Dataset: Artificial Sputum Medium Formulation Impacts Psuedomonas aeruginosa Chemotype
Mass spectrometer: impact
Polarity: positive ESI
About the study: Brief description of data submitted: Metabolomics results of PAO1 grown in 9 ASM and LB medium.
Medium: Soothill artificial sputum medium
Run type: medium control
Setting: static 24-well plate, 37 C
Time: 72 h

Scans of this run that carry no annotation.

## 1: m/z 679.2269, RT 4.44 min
strong (>30%): 350.0994 352.1150
medium (5-30%): 351.1034 353.1187
weak (<5%): 354.1210

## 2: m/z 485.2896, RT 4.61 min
strong (>30%): 337.2521 412.2847
medium (5-30%): 158.0806 159.1160 199.1485 209.1317 211.1496 213.1635 225.1628 227.1420 227.1790 241.1945 319.2411 320.2454 338.2548 413.2841 430.2938 456.2545 468.2448 470.2879
weak (<5%): 133.0987 145.1008 147.1154 149.1314 175.1107 177.1268 187.1483 197.1307 215.1800 228.1849 229.1593 241.1575 252.1583 295.2079 295.2454 414.2914

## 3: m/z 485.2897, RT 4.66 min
strong (>30%): 319.2427 337.2520 412.2842 413.2863
medium (5-30%): 121.1015 145.1036 158.0807 159.1151 183.1166 199.1489 201.1607 209.1315 210.1374 211.1470 213.1646 227.1438 227.1797 229.1603 241.1937 263.1777 320.2466 338.2571 414.2942 430.2957 431.2994 456.2523 470.2878
weak (<5%): 133.1012 137.0941 198.1139 223.1458 225.1641 255.1747 295.2054 442.2683 468.2419

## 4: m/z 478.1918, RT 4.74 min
strong (>30%): 291.1485 292.1562 293.1584 478.1908
medium (5-30%): 200.1069 323.1414
weak (<5%): 104.0704 118.0186 163.1121 169.0934 174.0878 176.9307 184.0770 186.0304 186.0927 188.1093 188.1407 195.1143 258.9398 277.1349 294.1693 304.3128 307.1411 308.1478 309.1517 311.1908 365.1873 435.1463 476.2962

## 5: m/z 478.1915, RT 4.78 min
strong (>30%): 291.1479 292.1559 478.1932
medium (5-30%): 200.1064 293.1626 307.1395 311.1901
weak (<5%): 109.0642 111.0808 124.0866 132.9652 138.0378 149.0759 160.0942 174.0894 184.0686 188.0892 200.0468 216.1267 243.1398 262.1439 264.1232 277.1341 278.1208 283.0807 290.1352 303.0947 308.1488 321.1719 324.1430 335.1771 337.1430 348.0233 349.1638 352.9330 476.3163

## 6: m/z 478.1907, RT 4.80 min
strong (>30%): 291.1498 292.1554 478.1917
medium (5-30%): 104.0672 111.0413 124.9991 126.9746 128.9554 136.0619 136.0860 140.0033 140.0686 161.1155 184.0748 232.0939 236.1239 253.0078 273.1330 274.1512 277.0711 277.1354 289.1303 290.1377 292.9364 293.1629 303.8267 307.1615 341.0854 341.2399 374.9420 382.7926 407.1342 427.2758 441.2880 450.1986 471.5301

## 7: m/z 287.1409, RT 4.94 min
strong (>30%): 268.0966
medium (5-30%): 175.0151 184.1095 212.1055 269.1003
weak (<5%): 77.0384 91.0546 131.9524 176.0139 185.1135 196.1139 240.1000 240.2313 270.1023

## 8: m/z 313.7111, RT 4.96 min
strong (>30%): 184.0727
medium (5-30%): 125.0005 140.0731 185.0772 187.1088 239.1178 256.2631 267.1103 268.1027
weak (<5%): 56.9670 86.0956 98.9764 99.0806 101.0745 110.0693 116.1074 116.9759 124.0752 126.0063 126.0575 127.0065 174.0816 177.0758 187.0754 188.0821 188.1097 205.1178 209.0864 210.0893 238.0846 239.0135 240.1016 253.1157 254.2114 266.0809 310.2697

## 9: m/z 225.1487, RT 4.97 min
strong (>30%): 101.0080 102.0159 143.1215 179.0603 195.1038 208.0565 210.1220 212.1070 225.1453
medium (5-30%): 79.0548 93.0711 97.0680 101.9499 108.0568 109.1035 123.0131 125.0249 134.1133 136.0550 145.0159 150.0249 151.0739 153.0540 154.0628 163.0316 180.0607 182.0897 184.1114 191.0363 193.1007 197.0274 207.0539 213.0614

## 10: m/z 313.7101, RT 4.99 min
strong (>30%): 184.0718 187.1079
medium (5-30%): 86.0996 125.0016 132.0654 140.0682 170.0800 185.0786 188.0907 188.1091 256.2638 267.1104 298.0717 310.2715
weak (<5%): 60.0846 71.0719 83.0874 86.0581 98.0604 98.9840 100.0626 102.0883 126.0045 140.9998 153.0696 169.0979 170.0998 197.0517 204.0160 205.1174 242.1169 254.1059 257.2602 266.0813 268.0948 298.0262

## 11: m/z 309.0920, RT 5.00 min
strong (>30%): 196.1370 309.0928
medium (5-30%): 70.0759 106.0760 117.0901 141.0691 151.1222 155.0353 156.0998 170.9962 180.0308 180.0855 183.0470 184.0735 202.0445 209.0864 211.0878 225.0721 226.1225 237.1237 238.0911 247.0980 259.0482 268.0952 270.1649 279.2079 280.0658 281.0628 296.1941

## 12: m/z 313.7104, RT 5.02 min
strong (>30%): 184.0729
medium (5-30%): 86.0974 124.9991 134.0800 140.0700 185.0765 187.1075 188.1121 256.2616 268.1001
weak (<5%): 60.0835 98.0614 98.9835 107.0870 122.0579 126.0804 132.0629 137.0924 147.0889 184.1101 188.0912 201.0965 205.1171 232.0095 239.0911 242.1192 252.2696 267.1143 280.2625 284.0942 310.2717

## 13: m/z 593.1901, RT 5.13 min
strong (>30%): 308.0888
medium (5-30%): 268.0974 308.2584 309.0908 322.1050
weak (<5%): 310.0981 421.9190

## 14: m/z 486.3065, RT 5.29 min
strong (>30%): 486.3067
medium (5-30%): 109.0999 166.1220 168.1375 222.1492 228.1631 229.1432 240.1616 314.1956 400.2736 412.2713
weak (<5%): 84.0529 84.0889 115.0513 147.1217 152.0761 154.1211 155.1089 156.0681 184.0692 186.1117 186.1462 205.1080 209.0932 240.2176 241.1642 255.1285 258.1673 259.1374 356.1105 357.2105 401.2771 414.2844 438.2928 457.3011 468.2963

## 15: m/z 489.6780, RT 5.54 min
strong (>30%): 319.0964 333.1119 342.1167
medium (5-30%): 268.0967 305.0815 314.0861 328.1015 334.1146 343.1205 489.6783
weak (<5%): 269.1003 280.0652 298.0757 320.0991 324.0548 329.1057 335.1127 370.0971

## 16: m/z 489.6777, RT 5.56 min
strong (>30%): 333.1113 342.1165
medium (5-30%): 268.0961 305.0814 314.0859 319.0958 328.1016 334.1148 343.1198 489.6776
weak (<5%): 269.0997 280.0635 298.0747 320.0985 329.1039 335.1084 370.0959

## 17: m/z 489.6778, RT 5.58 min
strong (>30%): 319.0956 333.1114 342.1164
medium (5-30%): 268.0961 280.0638 305.0801 314.0858 328.1009 334.1137 343.1202 370.0945 489.6773
weak (<5%): 269.0999 298.0742 320.0977 324.0541 329.1038 335.1073 342.0638 388.1063

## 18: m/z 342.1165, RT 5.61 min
strong (>30%): 186.2215 268.0966 340.3571
medium (5-30%): 83.0850 184.1127 184.2069 187.2254 200.2024 202.2172 212.1081 213.1109 269.0997 270.0991 313.1318 326.0421 332.0225
weak (<5%): 71.0517 86.0603 104.1087 124.9990 128.1481 155.1432 161.1055 185.0780 198.1865 231.1087 280.0638 291.0953 298.0766 312.1009 319.0981 320.0469 327.0809 328.0393 328.1034 330.0325

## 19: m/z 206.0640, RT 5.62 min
strong (>30%): 102.0199 184.1131
medium (5-30%): 106.9648 136.0617 196.1134

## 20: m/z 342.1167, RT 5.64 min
strong (>30%): 186.2209 268.0971 340.3571
medium (5-30%): 95.0898 115.0528 184.0730 184.1147 187.2256 200.2014 203.2189 212.1057 269.0984 280.0668 324.0403 326.0447 333.1186
weak (<5%): 85.0314 86.0609 98.0616 130.0891 146.9993 163.0035 184.2116 199.1923 201.1057 202.2160 204.0071 239.0794 241.1086 260.0346 268.0518 316.0547 317.0542 328.0438 330.0238 331.0132

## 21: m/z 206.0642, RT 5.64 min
strong (>30%): 184.1126 185.1121 204.0677
medium (5-30%): 80.9528 102.0312 103.9724 104.9667 113.9680 118.0681 118.9183 127.0403 135.1085 143.0710 146.0655 149.0604 165.9675 187.0558 194.0970 196.1184

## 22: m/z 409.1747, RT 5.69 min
strong (>30%): 409.1753
medium (5-30%): 184.0738
weak (<5%): 91.0516 104.0689 109.1018 116.0717 124.9975 127.1470 136.9315 137.0700 142.0410 147.0847 152.0567 153.1260 170.0589 171.1013 185.0739 202.0264 219.1249 245.0137 258.0841 268.0934 269.0268 280.0658 295.1928 299.0739 312.1120 313.1341 313.2728 314.1295 318.2482 329.1202 334.1010 342.1041 370.1377 378.1157

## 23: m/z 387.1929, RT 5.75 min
strong (>30%): 175.0149 184.0726 331.1296
medium (5-30%): 176.0186 227.0468 231.0785 275.0679 332.1331
weak (<5%): 71.0504 86.0975 98.9836 104.1072 147.1184 181.0262 185.0771 232.0815 387.1977

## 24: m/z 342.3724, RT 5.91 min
strong (>30%): 342.3723
medium (5-30%): 83.0870 155.1423 184.0729 186.2214 340.3580
weak (<5%): 71.0878 85.1026 86.0609 86.0975 98.1037 107.0659 124.9989 131.0913 152.0565 156.1443 163.0098 166.0624 171.0993 173.1296 179.1086 184.2063 187.2245 200.2023 201.1659 202.2166 203.1108 215.1470 223.0970 227.0604 229.0839 230.8194 238.0797 240.2352 241.1083 333.1740

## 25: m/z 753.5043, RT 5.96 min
strong (>30%): 184.0727 753.5032
medium (5-30%): 694.4286
weak (<5%): 104.0709 185.0748 570.4327 695.4308

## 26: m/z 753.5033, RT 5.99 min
strong (>30%): 184.0726 753.5035
medium (5-30%): 694.4301
weak (<5%): 185.0763 570.4366 695.4331

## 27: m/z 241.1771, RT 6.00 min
strong (>30%): 98.9751
medium (5-30%): 116.9864 140.0024 158.9946
weak (<5%): 112.1118 117.9912 134.9594 141.0091 157.9718 159.9700 161.0018 178.0130 187.1463

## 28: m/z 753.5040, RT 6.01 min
strong (>30%): 184.0727 753.5024
medium (5-30%): 185.0765 694.4272
weak (<5%): 570.4355 695.4340

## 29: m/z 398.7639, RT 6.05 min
strong (>30%): 184.0728
medium (5-30%): 117.9579 124.9984 133.0650 134.0819 163.0173 256.9633 319.1943 337.2020 378.2318
weak (<5%): 86.0975 100.9795 107.0854 134.0567 150.0749 152.0581 160.0961 175.0884 189.1632 198.0409 215.0538 219.0617 222.0828 240.9059 247.7664 262.2353 279.1476 291.1577 300.2014 309.2234 313.2118 317.0009 317.1692 339.2289 349.9841 379.3474

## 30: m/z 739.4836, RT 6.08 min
strong (>30%): 184.0728 739.4845
medium (5-30%): 104.0720 185.0756 186.0785
weak (<5%): 95.0835 133.0667 138.0987 152.0659 170.0795 194.1168 286.9951 296.0211 313.2756 322.7820 325.1592 356.2289 401.7329 445.0701 453.3603 466.2893 468.7610 476.2764 478.3255 509.1335 530.1987 539.7681 603.5336 672.6639 680.4125 684.3270 723.4726 724.9935 728.8473 737.2659 737.4599

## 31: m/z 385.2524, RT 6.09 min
strong (>30%): 184.0719
medium (5-30%): 104.0709 125.0003 185.0735
weak (<5%): 67.0558 83.0835 86.0960 104.1055 132.0680 142.0882 166.0638 256.1564 313.2825 364.6756 368.3156

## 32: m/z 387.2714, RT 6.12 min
strong (>30%): 184.0730 387.2711
weak (<5%): 69.0689 84.0890 86.0981 87.1009 98.9853 104.0702 105.0699 109.1117 112.0494 124.9985 136.0612 147.0854 152.0587 157.0946 160.1139 185.0754 192.0910 195.1030 211.1540 225.1008 227.0584 249.1660 266.1120 284.1714 287.1685 369.2977 370.3378 371.3335 385.1991 385.2360

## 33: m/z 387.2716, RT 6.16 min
strong (>30%): 184.0720 387.2722
medium (5-30%): 86.0610 124.9981
weak (<5%): 86.0960 87.1023 95.0860 97.0631 99.0069 104.0699 106.0663 121.1016 122.0821 150.0866 151.1201 160.0939 169.0851 174.9653 174.9925 185.0248 185.0794 186.0792 187.0622 195.1029 200.0690 215.1462 267.0219 275.0486 284.2890 304.9967 313.2732 330.1634 357.0345 368.3119 370.3334 376.7427

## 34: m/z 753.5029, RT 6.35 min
strong (>30%): 184.0728
medium (5-30%): 185.0768 694.4328 753.5017
weak (<5%): 695.4352

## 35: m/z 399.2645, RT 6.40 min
strong (>30%): 184.0730
medium (5-30%): 86.0968 125.0003 136.0613 166.0655 319.1927 320.1710 337.2047
weak (<5%): 71.0745 79.0562 85.0314 86.0595 94.0761 105.0715 109.1004 113.0608 133.0869 135.0834 156.0760 162.9485 185.0770 186.0752 213.0893 240.1564 250.0967 283.2657 295.1971 313.2051 314.0763 315.1400 321.2065 333.1906 339.2220 340.2298 349.2224 399.2629

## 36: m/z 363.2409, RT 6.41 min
strong (>30%): 184.0732
medium (5-30%): 86.0973 101.0719 109.1058 125.0018 166.0680 324.3663
weak (<5%): 112.0819 119.0848 126.0982 136.0619 142.0243 144.0750 147.0815 158.9725 184.1241 184.2057 185.0747 186.0798 189.0853 203.0931 204.1039 227.7612 230.1027 265.1090 270.0973 304.2883 312.1818 314.0318 341.1405 349.7227 354.1286 356.1407

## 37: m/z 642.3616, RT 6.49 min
strong (>30%): 188.0916 339.2892 558.3192
medium (5-30%): 83.0868 89.0612 122.0590 133.0844 140.0702 152.0700 153.0742 170.0837 184.0729 189.0945 206.1006 220.0376 294.0748 340.2925 341.2950 540.3080 559.3254 588.3333 606.3423 642.3618
weak (<5%): 95.0514 95.0835 126.0547 134.0617 156.9545 177.1117 250.0547 276.0636 337.2736 541.3139 560.3250 607.3460 624.3531

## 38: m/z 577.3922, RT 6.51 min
strong (>30%): 577.3932
medium (5-30%): 184.0734
weak (<5%): 86.0964 150.0596 185.0765 211.9174 220.0397 279.0875 376.1923 431.1828 459.2513 478.3307 506.3595 575.3089

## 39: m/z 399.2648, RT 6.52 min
strong (>30%): 184.0724
medium (5-30%): 86.0965 124.9998 143.0880 152.0680 166.0623 185.0741 295.1927 296.2933 319.1959 337.2008 339.2198
weak (<5%): 128.9605 133.0579 134.0859 136.0636 136.1215 136.9336 139.0790 156.0148 162.9531 163.0124 167.0645 169.0665 178.1239 200.0108 204.0430 211.9279 263.2361 275.1765 294.0795 299.1632 321.2098 338.2124 340.3646 390.2576

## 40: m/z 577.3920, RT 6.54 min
strong (>30%): 577.3919
medium (5-30%): 184.0728
weak (<5%): 83.0858 104.1073 105.1151 116.0717 122.0805 124.9997 141.0542 147.0806 158.0448 162.0863 163.0153 171.1033 179.1129 186.0818 232.1009 233.0129 237.1138 249.9990 250.9905 264.0522 267.9978 276.1984 281.9849 313.2755 322.0109 337.2059 380.0961 388.1487 391.2631 459.2455 460.2581 518.3231 525.8882 560.2725
